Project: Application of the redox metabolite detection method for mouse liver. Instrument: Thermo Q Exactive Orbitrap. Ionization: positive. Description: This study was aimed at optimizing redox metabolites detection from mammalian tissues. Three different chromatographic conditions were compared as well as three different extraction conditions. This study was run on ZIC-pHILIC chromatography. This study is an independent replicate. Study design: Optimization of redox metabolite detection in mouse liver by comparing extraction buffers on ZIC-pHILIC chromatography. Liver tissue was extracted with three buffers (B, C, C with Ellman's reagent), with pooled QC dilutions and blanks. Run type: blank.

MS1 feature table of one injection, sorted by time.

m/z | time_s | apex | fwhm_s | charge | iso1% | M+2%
156.077 | 890 | 1.9e4 | 18 | - | - | -
142.948 | 890 | 1.7e4 | 20 | - | - | -
254.175 | 890 | 1.7e4 | 23 | - | - | -
291.252 | 890 | 1.7e4 | 32 | - | - | -
220.199 | 890 | 1.6e4 | 50 | - | - | -
164.930 | 890 | 1.5e4 | 17 | - | - | -
170.093 | 890 | 1.4e4 | 17 | - | - | -
158.165 | 892 | 2.2e4 | 18 | - | - | -
191.128 | 892 | 2.2e4 | 45 | - | - | -
172.141 | 892 | 1.8e4 | 8 | - | - | -
175.112 | 892 | 1.7e4 | 15 | - | - | -
304.899 | 893 | 2.2e4 | 33 | - | - | -
415.042 | 893 | 2.1e4 | 57 | - | - | -
154.948 | 893 | 1.9e4 | 29 | - | - | -
338.341 | 893 | 1.9e4 | 41 | - | - | -
146.926 | 893 | 1.3e4 | 15 | - | - | -
344.227 | 895 | 1.9e4 | 9 | - | - | -
210.196 | 895 | 1.7e4 | 56 | - | - | -
235.154 | 895 | 1.6e4 | 50 | - | - | -
364.136 | 895 | 1.6e4 | 30 | - | - | -
558.249 | 895 | 1.6e4 | 15 | - | - | -
250.994 | 895 | 1.5e4 | 38 | - | - | -
196.126 | 895 | 1.1e4 | 12 | - | - | -
221.138 | 897 | 1.9e4 | 42 | - | - | -
375.925 | 897 | 1.8e4 | 15 | - | - | -
124.076 | 897 | 1.8e4 | 29 | - | - | -
231.159 | 897 | 1.7e4 | 11 | - | - | -
146.081 | 897 | 1.6e4 | 8 | - | - | -
180.102 | 897 | 1.5e4 | 18 | - | - | -
202.917 | 897 | 1.5e4 | 18 | - | - | -
111.117 | 897 | 1.4e4 | 11 | - | - | -
277.179 | 898 | 2.0e4 | 17 | - | - | -
414.849 | 898 | 1.8e4 | 95 | - | - | -
204.123 | 898 | 1.4e4 | 9 | - | - | -
203.223 | 900 | 2.1e4 | 38 | - | - | -
230.140 | 900 | 1.9e4 | 94 | - | - | -
300.923 | 900 | 1.8e4 | 21 | - | - | -
121.076 | 900 | 1.7e4 | 44 | - | - | -
425.287 | 900 | 1.7e4 | 30 | - | - | -
422.338 | 900 | 1.4e4 | 8 | - | - | -
